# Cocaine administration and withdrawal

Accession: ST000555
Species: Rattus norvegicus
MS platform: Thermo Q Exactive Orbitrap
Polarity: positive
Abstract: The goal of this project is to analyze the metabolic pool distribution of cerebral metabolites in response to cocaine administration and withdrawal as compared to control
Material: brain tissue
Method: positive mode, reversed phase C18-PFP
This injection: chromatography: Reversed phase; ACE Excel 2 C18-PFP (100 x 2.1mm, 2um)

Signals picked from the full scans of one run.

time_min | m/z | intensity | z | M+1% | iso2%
2.97 | 652.4 | 2.6e4 | - | - | -
2.97 | 875.1 | 2.4e4 | 1 | 56 | -
2.98 | 729.5 | 9.2e4 | - | - | -
2.98 | 612.5 | 5.2e4 | - | - | -
2.98 | 645.0 | 4.9e4 | - | - | -
2.98 | 610.0 | 4.2e4 | - | - | -
2.98 | 647.5 | 3.8e4 | - | - | -
2.98 | 817.0 | 3.6e4 | - | - | -
2.98 | 870.8 | 3.5e4 | - | - | -
2.98 | 774.6 | 3.4e4 | - | - | -
2.98 | 601.5 | 3.2e4 | - | - | -
2.98 | 250.0 | 2.9e4 | - | - | -
2.98 | 815.9 | 2.9e4 | - | - | -
2.98 | 444.8 | 1.2e5 | 1 | 30 | -
2.98 | 666.5 | 8.3e4 | - | - | -
2.98 | 810.3 | 5.6e4 | - | - | -
2.98 | 233.2 | 5.0e4 | - | - | -
2.98 | 663.5 | 4.4e4 | 1 | 45 | -
2.98 | 850.6 | 4.1e4 | 1 | 65 | -
2.98 | 808.9 | 3.7e4 | - | - | -
2.98 | 724.3 | 2.9e4 | 1 | 66 | -
2.98 | 927.5 | 2.7e4 | - | - | -
2.98 | 659.1 | 2.6e4 | - | - | -
2.98 | 652.0 | 2.5e4 | - | - | -
2.98 | 688.3 | 2.5e4 | - | - | -
2.99 | 510.9 | 6.4e4 | 1 | 29 | -
2.99 | 632.5 | 4.8e4 | - | - | -
2.99 | 722.1 | 3.7e4 | 1 | 59 | -
2.99 | 809.4 | 3.0e4 | - | - | -
2.99 | 329.7 | 2.5e4 | - | - | -
2.99 | 543.3 | 2.5e4 | - | - | -
3.00 | 910.1 | 5.8e4 | - | - | -
3.00 | 546.5 | 4.1e4 | - | - | -
3.00 | 633.8 | 3.7e4 | - | - | -
3.00 | 812.1 | 3.0e4 | - | - | -
3.00 | 696.1 | 2.9e4 | - | - | -
3.00 | 708.9 | 8.5e4 | - | - | -
3.00 | 352.2 | 4.1e4 | - | - | -
3.00 | 607.7 | 3.5e4 | - | - | -
3.00 | 531.8 | 3.5e4 | - | - | -
3.00 | 683.5 | 3.0e4 | - | - | -
3.00 | 884.8 | 2.5e4 | 1 | 63 | -
3.00 | 475.4 | 2.5e4 | - | - | -
3.00 | 611.2 | 2.4e4 | - | - | -
3.00 | 646.1 | 2.4e4 | - | - | -
3.01 | 243.2 | 4.9e4 | - | - | -
3.01 | 260.0 | 3.5e4 | - | - | -
3.01 | 708.5 | 3.4e4 | - | - | -
3.01 | 262.2 | 3.2e4 | - | - | -
3.01 | 882.0 | 2.7e4 | - | - | -
3.02 | 279.2 | 9.4e4 | - | - | -
3.02 | 801.5 | 3.3e4 | - | - | -
3.02 | 281.2 | 3.2e4 | - | - | -
3.02 | 144.2 | 3.0e4 | - | - | -
3.02 | 636.9 | 2.9e4 | - | - | -
3.02 | 278.4 | 2.7e4 | - | - | -
3.03 | 786.3 | 1.1e5 | 1 | 23 | -
3.03 | 684.7 | 1.1e5 | 1 | 26 | -
3.03 | 787.1 | 9.7e4 | - | - | -
3.03 | 216.1 | 9.4e4 | - | - | -
3.03 | 280.2 | 6.5e4 | - | - | -
3.03 | 743.6 | 6.4e4 | 1 | 48 | -
3.03 | 162.0 | 4.0e4 | - | - | -
3.03 | 753.9 | 2.9e4 | - | - | -
3.03 | 728.8 | 2.6e4 | - | - | -
3.03 | 673.4 | 2.4e4 | - | - | -
3.03 | 607.2 | 7.1e4 | 1 | 45 | -
3.03 | 766.9 | 3.4e4 | - | - | -
3.03 | 333.1 | 3.4e4 | - | - | -
3.03 | 317.3 | 3.3e4 | - | - | -
3.03 | 603.5 | 2.6e4 | 1 | 58 | -
3.03 | 387.1 | 2.5e4 | - | - | -
3.04 | 595.2 | 1.0e5 | - | - | -
3.04 | 793.0 | 5.5e4 | - | - | -
3.04 | 558.1 | 5.1e4 | - | - | -
3.04 | 679.1 | 4.6e4 | 1 | 44 | -
3.04 | 462.2 | 4.3e4 | - | - | -
3.04 | 606.5 | 4.1e4 | - | - | -
3.04 | 771.5 | 3.1e4 | - | - | -
3.04 | 328.1 | 2.5e4 | - | - | -
3.04 | 359.3 | 2.4e4 | - | - | -
3.05 | 346.2 | 9.9e4 | - | - | -
3.05 | 347.2 | 7.0e4 | - | - | -
3.05 | 754.4 | 5.8e4 | - | - | -
3.05 | 767.9 | 5.7e4 | - | - | -
3.05 | 743.9 | 5.2e4 | 1 | 60 | -
3.05 | 349.2 | 3.7e4 | - | - | -
3.05 | 225.2 | 3.6e4 | - | - | -
3.05 | 229.1 | 3.5e4 | - | - | -
3.05 | 348.2 | 3.4e4 | - | - | -
3.05 | 829.1 | 2.8e4 | 1 | 65 | -
3.05 | 814.3 | 2.4e4 | - | - | -
3.05 | 211.2 | 7.4e4 | - | - | -
3.05 | 358.2 | 5.2e4 | - | - | -
3.05 | 274.2 | 4.9e4 | - | - | -
3.05 | 273.2 | 3.7e4 | - | - | -
3.05 | 548.5 | 3.4e4 | - | - | -
3.05 | 604.0 | 3.3e4 | - | - | -
3.05 | 716.5 | 2.5e4 | - | - | -
3.05 | 646.5 | 2.5e4 | - | - | -
3.05 | 634.1 | 2.4e4 | - | - | -
3.06 | 959.1 | 6.5e4 | - | - | -
3.06 | 713.2 | 4.0e4 | - | - | -
3.06 | 959.6 | 3.6e4 | - | - | -
3.06 | 444.9 | 2.7e4 | - | - | -
3.06 | 99.1 | 2.6e4 | - | - | -
3.07 | 617.1 | 1.2e5 | - | - | -
3.07 | 639.7 | 6.4e4 | - | - | -
3.07 | 845.7 | 4.1e4 | - | - | -
3.07 | 512.4 | 3.4e4 | - | - | -
3.07 | 784.1 | 3.2e4 | - | - | -
3.07 | 649.3 | 3.2e4 | - | - | -
3.07 | 931.4 | 2.6e4 | - | - | -
3.07 | 278.2 | 2.6e4 | - | - | -
3.07 | 780.4 | 2.5e4 | - | - | -
3.07 | 776.8 | 2.4e4 | 1 | 71 | -
3.08 | 591.8 | 1.1e5 | 1 | 26 | -
3.08 | 578.5 | 7.8e4 | - | - | -
3.08 | 770.3 | 7.2e4 | - | - | -
3.08 | 616.5 | 6.8e4 | - | - | -
3.08 | 718.9 | 4.3e4 | - | - | -
3.08 | 829.7 | 2.8e4 | - | - | -
3.08 | 326.3 | 2.4e4 | - | - | -
3.08 | 579.0 | 8.0e4 | - | - | -
3.08 | 788.4 | 5.5e4 | 1 | 52 | -
3.08 | 332.2 | 5.3e4 | - | - | -
3.08 | 821.5 | 3.7e4 | - | - | -
3.08 | 589.0 | 3.1e4 | - | - | -
3.08 | 264.2 | 2.4e4 | - | - | -
3.09 | 481.4 | 4.6e4 | - | - | -
3.09 | 459.3 | 3.6e4 | - | - | -
3.09 | 585.9 | 3.5e4 | - | - | -
3.09 | 411.3 | 2.7e4 | - | - | -
3.10 | 761.2 | 7.3e4 | - | - | -
3.10 | 775.2 | 4.7e4 | 1 | 57 | -
3.10 | 232.1 | 3.8e4 | - | - | -
3.10 | 650.9 | 7.9e4 | - | - | -
3.10 | 609.3 | 6.4e4 | - | - | -
3.10 | 812.8 | 6.3e4 | - | - | -
3.10 | 872.7 | 4.1e4 | - | - | -
3.10 | 738.3 | 3.4e4 | - | - | -
3.11 | 761.6 | 9.7e4 | - | - | -
3.11 | 172.2 | 4.7e4 | - | - | -
3.11 | 854.0 | 3.7e4 | - | - | -
3.11 | 256.1 | 3.1e4 | - | - | -
3.11 | 702.2 | 3.1e4 | - | - | -
3.11 | 732.6 | 2.5e4 | - | - | -
3.11 | 94.4 | 2.5e4 | - | - | -
3.12 | 378.1 | 8.9e4 | 1 | 24 | -
3.12 | 867.6 | 8.3e4 | - | - | -
3.13 | 795.3 | 5.3e4 | - | - | -
3.13 | 822.7 | 3.3e4 | 1 | 50 | -
3.13 | 636.9 | 2.4e4 | - | - | -
3.14 | 796.1 | 9.5e4 | - | - | -
3.14 | 283.9 | 8.8e4 | 1 | 25 | -
3.14 | 380.1 | 6.2e4 | 1 | 31 | -
3.14 | 567.4 | 3.9e4 | - | - | -
3.14 | 861.4 | 3.6e4 | 1 | 45 | -
3.14 | 157.1 | 3.5e4 | - | - | -
3.14 | 302.0 | 3.3e4 | - | - | -
3.14 | 405.1 | 3.3e4 | - | - | -
3.14 | 606.4 | 3.0e4 | - | - | -
3.14 | 722.9 | 2.6e4 | - | - | -
3.14 | 850.7 | 2.5e4 | - | - | -
3.14 | 756.4 | 2.5e4 | - | - | -
3.14 | 138.2 | 1.0e5 | - | - | -
3.14 | 155.1 | 5.5e4 | - | - | -
3.14 | 348.2 | 4.2e4 | - | - | -
3.14 | 636.6 | 3.7e4 | - | - | -
3.14 | 881.8 | 3.6e4 | - | - | -
3.14 | 568.1 | 3.5e4 | - | - | -
3.14 | 276.1 | 3.4e4 | - | - | -
3.14 | 277.0 | 3.4e4 | - | - | -
3.14 | 640.0 | 3.2e4 | - | - | -
3.14 | 942.0 | 2.7e4 | - | - | -
3.14 | 811.6 | 2.6e4 | - | - | -
3.14 | 801.1 | 2.4e4 | - | - | -
3.15 | 757.8 | 4.9e4 | - | - | -
3.15 | 346.2 | 3.7e4 | - | - | -
3.15 | 565.2 | 3.7e4 | - | - | -
3.15 | 347.3 | 2.6e4 | - | - | -
3.15 | 329.1 | 2.4e4 | - | - | -
3.16 | 569.0 | 8.2e4 | - | - | -
3.16 | 293.2 | 8.1e4 | - | - | -
3.16 | 894.8 | 5.3e4 | - | - | -
3.16 | 564.2 | 5.2e4 | - | - | -
3.16 | 188.1 | 4.8e4 | - | - | -
3.16 | 506.3 | 3.7e4 | 1 | 32 | -
3.16 | 304.2 | 2.7e4 | - | - | -
3.16 | 753.0 | 2.5e4 | - | - | -
3.16 | 716.1 | 4.8e4 | - | - | -
3.17 | 307.3 | 3.9e4 | 1 | 33 | -
3.18 | 769.3 | 5.5e4 | - | - | -
3.18 | 594.3 | 5.2e4 | - | - | -
3.18 | 623.0 | 2.9e4 | - | - | -
3.18 | 841.4 | 2.4e4 | - | - | -
3.19 | 981.4 | 5.0e4 | - | - | -
3.19 | 228.1 | 4.3e4 | - | - | -
3.19 | 176.1 | 3.2e4 | - | - | -
3.19 | 277.2 | 3.2e4 | - | - | -
3.19 | 777.2 | 2.4e4 | - | - | -
3.19 | 359.3 | 3.7e4 | - | - | -
3.19 | 692.6 | 2.6e4 | - | - | -
3.19 | 666.4 | 2.5e4 | - | - | -
3.19 | 402.1 | 2.4e4 | - | - | -
3.20 | 901.9 | 4.6e4 | - | - | -
3.20 | 525.5 | 3.7e4 | 1 | 40 | -
3.20 | 503.3 | 3.7e4 | - | - | -
3.20 | 606.8 | 2.5e4 | - | - | -
3.21 | 902.5 | 4.0e4 | - | - | -
3.21 | 647.4 | 4.0e4 | - | - | -
3.21 | 601.6 | 3.8e4 | - | - | -
3.22 | 863.1 | 6.2e4 | 1 | 43 | -
3.22 | 583.1 | 6.1e4 | 1 | 30 | -
3.22 | 881.2 | 5.8e4 | - | - | -
3.22 | 722.3 | 3.9e4 | - | - | -
3.22 | 785.2 | 2.7e4 | 1 | 66 | -
3.22 | 863.3 | 5.8e4 | - | - | -
3.22 | 377.9 | 5.1e4 | 1 | 38 | -
3.22 | 721.5 | 4.1e4 | - | - | -
3.22 | 648.1 | 4.0e4 | 1 | 56 | -
3.22 | 361.1 | 3.6e4 | - | - | -
3.22 | 583.6 | 3.5e4 | - | - | -
3.22 | 306.1 | 3.4e4 | - | - | -
3.22 | 697.9 | 3.3e4 | - | - | -
3.22 | 621.3 | 3.3e4 | 1 | 51 | -
3.22 | 705.8 | 2.5e4 | - | - | -
3.23 | 159.1 | 9.7e4 | - | - | -
3.23 | 218.9 | 7.2e4 | - | - | -
3.23 | 362.2 | 4.7e4 | 1 | 32 | -
3.23 | 241.1 | 4.4e4 | - | - | -
3.23 | 625.9 | 3.9e4 | 1 | 35 | -
3.23 | 232.1 | 3.3e4 | - | - | -
3.23 | 899.0 | 3.2e4 | 1 | 38 | -
3.23 | 179.3 | 3.1e4 | - | - | -
3.23 | 206.1 | 2.8e4 | - | - | -
3.23 | 770.7 | 2.7e4 | 1 | 75 | -
3.24 | 313.2 | 4.3e4 | - | - | -
3.24 | 250.1 | 3.5e4 | - | - | -
3.24 | 672.1 | 3.3e4 | - | - | -
3.24 | 209.0 | 3.0e4 | - | - | -
3.24 | 370.3 | 2.9e4 | - | - | -
3.24 | 775.4 | 2.5e4 | - | - | -
3.24 | 898.5 | 7.5e4 | - | - | -
3.24 | 719.0 | 6.7e4 | 1 | 25 | -
3.24 | 495.2 | 6.1e4 | - | - | -
3.24 | 496.2 | 5.2e4 | 1 | 46 | -
3.25 | 80.3 | 3.2e4 | - | - | -
3.25 | 223.1 | 3.2e4 | - | - | -
3.25 | 892.8 | 3.0e4 | - | - | -
3.26 | 607.1 | 1.1e5 | 1 | 41 | 10
3.26 | 669.1 | 4.6e4 | - | - | -
3.26 | 143.2 | 3.4e4 | - | - | -
3.27 | 315.2 | 8.1e4 | - | - | -
3.27 | 638.3 | 5.9e4 | - | - | -
3.27 | 316.2 | 4.4e4 | - | - | -
3.27 | 550.3 | 3.3e4 | 1 | 42 | -
3.27 | 334.1 | 4.0e4 | 1 | 33 | -
3.27 | 328.2 | 3.9e4 | - | - | -
3.27 | 470.1 | 2.8e4 | 1 | 35 | -
3.28 | 194.1 | 7.9e4 | - | - | -
3.28 | 764.2 | 3.0e4 | - | - | -
3.28 | 966.3 | 2.6e4 | - | - | -
3.28 | 888.6 | 2.5e4 | - | - | -
3.29 | 547.0 | 5.6e4 | - | - | -
3.29 | 177.0 | 5.0e4 | - | - | -
3.29 | 193.2 | 3.1e4 | - | - | -
3.29 | 368.1 | 2.9e4 | 1 | 35 | -
3.30 | 192.2 | 9.4e4 | - | - | -
3.30 | 248.0 | 7.1e4 | - | - | -
3.30 | 569.4 | 3.2e4 | 1 | 33 | 23
3.30 | 247.3 | 3.0e4 | - | - | -
3.32 | 462.3 | 7.8e4 | - | - | -
3.32 | 463.4 | 4.1e4 | 1 | 45 | -
3.32 | 340.1 | 2.5e4 | - | - | -
3.32 | 208.0 | 2.5e4 | - | - | -
3.34 | 213.0 | 4.8e4 | - | - | -
3.34 | 831.2 | 2.7e4 | - | - | -
3.35 | 301.0 | 6.6e4 | - | - | -
3.35 | 173.0 | 5.7e4 | - | - | -
3.35 | 333.0 | 3.8e4 | - | - | -
3.35 | 123.1 | 2.9e4 | - | - | -
3.35 | 876.1 | 5.5e4 | - | - | -
3.35 | 682.4 | 4.0e4 | - | - | -
3.35 | 350.2 | 3.4e4 | 1 | 34 | -
3.35 | 231.2 | 3.3e4 | - | - | -
3.35 | 702.9 | 2.7e4 | 1 | 61 | -
3.36 | 197.0 | 1.0e5 | - | - | -
3.36 | 214.0 | 9.6e4 | - | - | -
3.36 | 707.4 | 5.7e4 | - | - | -
3.36 | 343.1 | 5.4e4 | - | - | -
3.36 | 683.5 | 2.8e4 | 1 | 46 | -
3.36 | 594.3 | 2.8e4 | 1 | 40 | -
3.36 | 303.1 | 2.4e4 | - | - | -
3.37 | 280.1 | 4.1e4 | - | - | -
3.37 | 795.0 | 3.9e4 | - | - | -
3.37 | 859.5 | 3.7e4 | 1 | 87 | -
3.38 | 265.2 | 5.6e4 | 1 | 30 | -
3.38 | 175.0 | 3.6e4 | - | - | -
3.38 | 378.1 | 2.7e4 | - | - | -
3.39 | 791.2 | 5.3e4 | 1 | 38 | -
3.39 | 315.7 | 3.7e4 | - | - | -
3.39 | 377.2 | 3.4e4 | - | - | -
3.39 | 613.4 | 3.0e4 | 1 | 35 | -
3.39 | 591.3 | 2.9e4 | - | - | -
3.39 | 938.8 | 2.6e4 | - | - | -
3.40 | 749.7 | 2.5e4 | - | - | -
3.40 | 682.9 | 2.4e4 | - | - | -
3.40 | 292.2 | 4.2e4 | - | - | -
3.40 | 939.6 | 3.0e4 | - | - | -
3.40 | 996.6 | 2.8e4 | - | - | -
3.41 | 628.4 | 2.5e4 | - | - | -
3.42 | 244.1 | 7.7e4 | 1 | 21 | -
3.42 | 355.3 | 5.2e4 | - | - | -
3.42 | 952.8 | 4.0e4 | 1 | 78 | -
3.42 | 817.8 | 3.1e4 | - | - | -
3.42 | 302.1 | 2.7e4 | - | - | -
3.42 | 701.5 | 2.6e4 | - | - | -
3.43 | 372.3 | 5.2e4 | 1 | 24 | -
3.43 | 901.1 | 4.6e4 | - | - | -
3.43 | 174.1 | 3.3e4 | - | - | -
3.43 | 278.0 | 3.1e4 | - | - | -
3.43 | 726.2 | 3.5e4 | - | - | -
3.44 | 469.1 | 9.6e4 | - | - | -
3.44 | 263.9 | 9.1e4 | - | - | -
3.44 | 697.1 | 6.1e4 | - | - | -
3.44 | 870.3 | 5.7e4 | - | - | -
3.44 | 377.2 | 5.3e4 | - | - | -
3.44 | 206.9 | 3.1e4 | - | - | -
3.45 | 871.2 | 1.0e5 | 1 | 21 | -
3.45 | 911.5 | 2.6e4 | - | - | -
3.45 | 725.6 | 3.1e4 | - | - | -
3.45 | 622.2 | 2.5e4 | 1 | 36 | -
3.46 | 258.2 | 4.3e4 | - | - | -
3.47 | 326.6 | 4.5e4 | - | - | -
3.47 | 208.2 | 4.4e4 | - | - | -
3.47 | 635.2 | 2.8e4 | - | - | -
3.48 | 708.4 | 6.9e4 | 1 | 34 | 28
3.48 | 326.9 | 3.0e4 | - | - | -
3.48 | 396.3 | 2.6e4 | - | - | -
3.48 | 737.9 | 1.0e5 | - | - | -
3.48 | 983.7 | 2.4e4 | - | - | -
3.49 | 446.9 | 7.2e4 | - | - | -
3.49 | 767.8 | 5.8e4 | - | - | -
3.49 | 352.2 | 5.8e4 | - | - | -
3.49 | 313.1 | 5.5e4 | - | - | -
3.49 | 759.9 | 4.3e4 | - | - | -
3.49 | 776.1 | 3.7e4 | - | - | -
3.49 | 270.1 | 3.4e4 | - | - | -
3.49 | 450.8 | 3.3e4 | - | - | -
3.49 | 805.4 | 3.0e4 | - | - | -
3.49 | 835.8 | 2.6e4 | - | - | -
3.49 | 565.1 | 2.6e4 | - | - | -
3.50 | 604.8 | 1.2e5 | - | - | -
3.50 | 448.9 | 1.1e5 | - | - | -
3.50 | 605.8 | 1.1e5 | - | - | -
3.50 | 602.8 | 1.0e5 | - | - | -
3.50 | 603.8 | 8.6e4 | - | - | -
3.50 | 449.8 | 6.7e4 | - | - | -
3.50 | 737.2 | 6.1e4 | - | - | -
3.50 | 658.5 | 5.7e4 | 1 | 23 | -
3.50 | 375.5 | 5.7e4 | - | - | -
3.50 | 332.0 | 5.2e4 | - | - | -
3.50 | 580.1 | 5.0e4 | 1 | 56 | -
3.50 | 436.8 | 5.0e4 | 1 | 36 | -
3.50 | 468.3 | 4.7e4 | - | - | -
3.50 | 316.0 | 4.6e4 | - | - | -
3.50 | 909.7 | 4.5e4 | - | - | -
3.50 | 734.5 | 4.5e4 | - | - | -
3.50 | 312.0 | 4.4e4 | - | - | -
3.50 | 241.1 | 4.2e4 | - | - | -
3.50 | 240.0 | 4.0e4 | - | - | -
3.50 | 760.9 | 3.6e4 | 1 | 63 | -
3.50 | 683.3 | 3.4e4 | - | - | -
3.50 | 314.1 | 3.3e4 | - | - | -
3.50 | 913.6 | 3.1e4 | - | - | -
3.50 | 426.2 | 3.1e4 | - | - | -
3.50 | 947.8 | 3.1e4 | - | - | -
3.50 | 353.3 | 3.0e4 | - | - | -
3.50 | 851.1 | 3.0e4 | - | - | -
3.50 | 745.0 | 3.0e4 | - | - | -
3.50 | 736.1 | 2.9e4 | - | - | -
3.50 | 317.2 | 2.9e4 | - | - | -
3.50 | 769.4 | 2.9e4 | 1 | 47 | -
3.50 | 754.4 | 2.7e4 | - | - | -
3.50 | 984.3 | 2.6e4 | - | - | -
3.50 | 611.8 | 2.5e4 | - | - | -
3.50 | 986.0 | 2.4e4 | - | - | -
3.50 | 919.0 | 2.4e4 | - | - | -
3.50 | 742.5 | 2.4e4 | - | - | -
3.50 | 136.3 | 1.0e5 | - | - | -
3.50 | 255.1 | 9.8e4 | - | - | -
3.50 | 250.1 | 9.4e4 | - | - | -
3.50 | 330.9 | 8.6e4 | - | - | -
3.50 | 606.8 | 8.4e4 | 1 | 57 | -
3.50 | 134.3 | 8.3e4 | - | - | -
3.50 | 315.0 | 8.0e4 | - | - | -
3.50 | 424.2 | 6.4e4 | - | - | -
3.50 | 425.2 | 5.7e4 | - | - | -
3.50 | 467.9 | 4.7e4 | - | - | -
